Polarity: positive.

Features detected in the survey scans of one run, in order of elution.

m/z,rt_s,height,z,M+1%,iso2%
497.463,1047,1.7e1,-,-,-
689.607,1047,4.2e1,-,-,-
728.644,1047,3.6e1,-,-,-
752.646,1047,3.0e1,-,-,-
766.660,1047,2.9e1,-,-,-
689.480,1047,1.6e1,-,-,-
600.509,1048,5.2e1,-,-,-
738.645,1048,4.6e1,-,-,-
512.495,1048,4.3e1,-,-,-
541.514,1048,3.7e1,-,-,-
304.966,1048,3.4e1,-,-,-
556.548,1048,3.2e1,-,-,-
495.436,1048,1.7e1,-,-,-
124.090,1048,1.2e1,-,-,-
1021.550,1048,5.8e1,-,-,-
659.579,1048,5.5e1,-,-,-
665.625,1048,4.9e1,-,-,-
634.830,1048,2.2e1,-,-,-
767.699,1048,1.6e1,-,-,-
569.799,1048,1.3e1,-,-,-
548.483,1049,5.4e1,-,-,-
543.541,1049,1.2e1,-,-,-
589.508,1049,5.5e1,-,-,-
526.503,1049,5.1e1,-,-,-
724.646,1049,4.3e1,-,-,-
338.333,1049,4.2e1,-,-,-
545.430,1049,4.1e1,-,-,-
572.467,1049,4.0e1,-,-,-
533.453,1049,3.6e1,-,-,-
1022.574,1049,3.5e1,-,-,-
508.441,1049,3.1e1,-,-,-
504.419,1049,1.8e1,-,-,-
750.484,1049,1.6e1,-,-,-
603.520,1050,5.9e1,-,-,-
673.583,1050,5.5e1,-,-,-
684.589,1050,5.5e1,-,-,-
736.647,1050,5.2e1,-,-,-
362.906,1050,4.9e1,-,-,-
589.498,1050,4.8e1,-,-,-
683.582,1050,4.6e1,-,-,-
738.662,1050,4.1e1,-,-,-
512.483,1050,4.1e1,-,-,-
762.680,1050,4.0e1,-,-,-
611.590,1050,3.7e1,-,-,-
530.813,1050,2.1e1,-,-,-
656.563,1050,5.6e1,-,-,-
758.661,1050,3.8e1,-,-,-
413.244,1050,3.2e1,-,-,-
559.473,1050,3.2e1,-,-,-
470.448,1050,1.7e1,-,-,-
487.349,1050,1.6e1,-,-,-
544.451,1051,2.3e1,-,-,-
440.923,1051,1.7e1,-,-,-
601.502,1051,5.4e1,-,-,-
686.612,1051,4.7e1,-,-,-
539.501,1051,4.5e1,-,-,-
756.643,1051,3.5e1,-,-,-
215.123,1051,3.4e1,-,-,-
725.638,1051,2.6e1,-,-,-
514.510,1051,2.6e1,-,-,-
629.522,1052,5.4e1,-,-,-
682.593,1052,5.2e1,-,-,-
362.914,1052,4.8e1,-,-,-
521.445,1052,3.0e1,-,-,-
149.936,1052,1.1e1,-,-,-
553.506,1052,5.4e1,-,-,-
651.606,1052,5.3e1,-,-,-
657.560,1052,5.2e1,-,-,-
567.529,1053,5.6e1,-,-,-
273.161,1053,5.1e1,-,-,-
750.670,1053,4.2e1,-,-,-
496.456,1053,4.1e1,1,42,-
760.672,1053,3.2e1,-,-,-
419.306,1053,3.1e1,-,-,-
673.841,1053,2.3e1,-,-,-
259.145,1053,1.7e1,-,-,-
588.510,1053,5.7e1,-,-,-
700.612,1053,5.4e1,-,-,-
551.489,1053,4.6e1,-,-,-
129.991,1053,4.6e1,-,-,-
584.565,1053,4.0e1,-,-,-
523.469,1053,3.6e1,-,-,-
102.096,1053,2.3e1,-,-,-
471.302,1053,1.6e1,-,-,-
589.503,1054,4.9e1,-,-,-
549.471,1054,4.6e1,-,-,-
1022.562,1054,3.6e1,-,-,-
598.581,1054,3.5e1,-,-,-
535.452,1054,3.2e1,-,-,-
558.483,1054,2.7e1,-,-,-
739.617,1054,2.3e1,-,-,-
531.436,1054,2.1e1,-,-,-
755.636,1054,2.1e1,-,-,-
482.445,1054,1.9e1,-,-,-
182.191,1054,4.6e1,-,-,-
534.460,1054,3.6e1,-,-,-
788.692,1054,1.9e1,-,-,-
710.612,1055,3.9e1,-,-,-
304.961,1055,3.6e1,-,-,-
186.145,1055,4.7e1,-,-,-
615.508,1055,4.2e1,-,-,-
326.860,1055,2.8e1,-,-,-
480.413,1055,2.2e1,-,-,-
427.277,1055,2.0e1,-,-,-
490.407,1055,1.9e1,-,-,-
722.858,1055,1.6e1,-,-,-
171.187,1056,5.1e1,-,-,-
669.569,1056,3.8e1,-,-,-
462.833,1056,1.7e1,-,-,-
105.959,1056,5.7e1,-,-,-
102.133,1056,4.6e1,-,-,-
413.245,1056,3.7e1,-,-,-
530.803,1056,3.6e1,-,-,-
549.484,1056,3.2e1,-,-,-
941.654,1056,1.5e1,-,-,-
657.553,1057,4.8e1,-,-,-
760.689,1057,4.4e1,-,-,-
584.561,1057,4.1e1,-,-,-
545.442,1057,2.8e1,-,-,-
1222.614,1057,2.4e1,-,-,-
595.550,1057,5.3e1,-,-,-
129.993,1057,4.3e1,-,-,-
494.436,1057,2.8e1,-,-,-
722.374,1057,2.0e1,-,-,-
875.606,1057,1.5e1,-,-,-
809.807,1058,4.9e1,-,-,-
575.485,1058,3.7e1,-,-,-
666.771,1058,3.5e1,-,-,-
1022.583,1058,3.4e1,-,-,-
525.481,1058,2.5e1,-,-,-
710.627,1059,5.6e1,-,-,-
764.671,1059,3.9e1,-,-,-
496.448,1059,2.1e1,-,-,-
916.776,1059,1.5e1,-,-,-
682.589,1059,5.2e1,-,-,-
540.519,1059,4.8e1,-,-,-
758.647,1059,3.6e1,-,-,-
778.662,1059,1.6e1,-,-,-
673.586,1060,4.1e1,-,-,-
563.493,1060,4.0e1,-,-,-
723.619,1060,3.9e1,-,-,-
567.847,1060,2.1e1,-,-,-
637.592,1060,5.6e1,-,-,-
401.919,1060,5.6e1,-,-,-
938.691,1060,5.5e1,-,-,-
945.761,1060,5.3e1,-,-,-
1006.678,1060,4.7e1,-,-,-
1314.647,1060,4.2e1,-,-,-
1210.621,1060,3.8e1,-,-,-
1045.674,1060,2.2e1,-,-,-
1021.567,1061,5.4e1,-,-,-
588.501,1061,5.3e1,-,-,-
738.643,1061,4.5e1,-,-,-
1217.690,1061,2.9e1,-,-,-
1149.710,1061,2.8e1,-,-,-
1482.530,1061,1.8e1,-,-,-
877.773,1061,5.8e1,-,-,-
609.425,1061,4.9e1,-,-,-
1246.664,1061,4.5e1,-,-,-
611.470,1061,3.5e1,-,-,-
1278.604,1061,3.3e1,-,-,-
534.472,1061,3.2e1,-,-,-
621.563,1062,5.8e1,-,-,-
1314.629,1062,4.2e1,-,-,-
586.477,1062,2.9e1,-,-,-
1221.642,1062,2.9e1,-,-,-
518.437,1062,2.2e1,-,-,-
523.465,1062,2.0e1,-,-,-
1211.614,1062,1.9e1,-,-,-
628.538,1062,5.0e1,-,-,-
671.573,1062,4.5e1,-,-,-
539.497,1062,3.1e1,-,-,-
718.786,1062,2.1e1,-,-,-
1686.492,1062,1.7e1,-,-,-
673.836,1063,5.6e1,-,-,-
637.603,1063,5.1e1,-,-,-
1246.640,1063,5.0e1,-,-,-
591.511,1063,4.7e1,-,-,-
1074.651,1063,4.3e1,-,-,-
570.537,1063,3.6e1,-,-,-
609.410,1063,3.2e1,1,55,-
635.846,1063,2.9e1,-,-,-
598.581,1063,2.9e1,-,-,-
558.462,1063,2.7e1,-,-,-
713.594,1063,2.6e1,-,-,-
1285.620,1063,2.0e1,-,-,-
531.428,1063,1.7e1,-,-,-
609.563,1063,5.0e1,-,-,-
1013.744,1063,4.4e1,-,-,-
699.595,1063,2.9e1,-,-,-
504.417,1063,1.8e1,-,-,-
471.316,1063,1.7e1,-,-,-
501.377,1063,1.6e1,-,-,-
625.603,1064,5.2e1,-,-,-
656.559,1064,5.0e1,-,-,-
670.582,1064,4.8e1,-,-,-
512.479,1064,3.3e1,-,-,-
841.731,1064,2.7e1,-,-,-
990.716,1064,2.0e1,-,-,-
577.510,1064,5.3e1,-,-,-
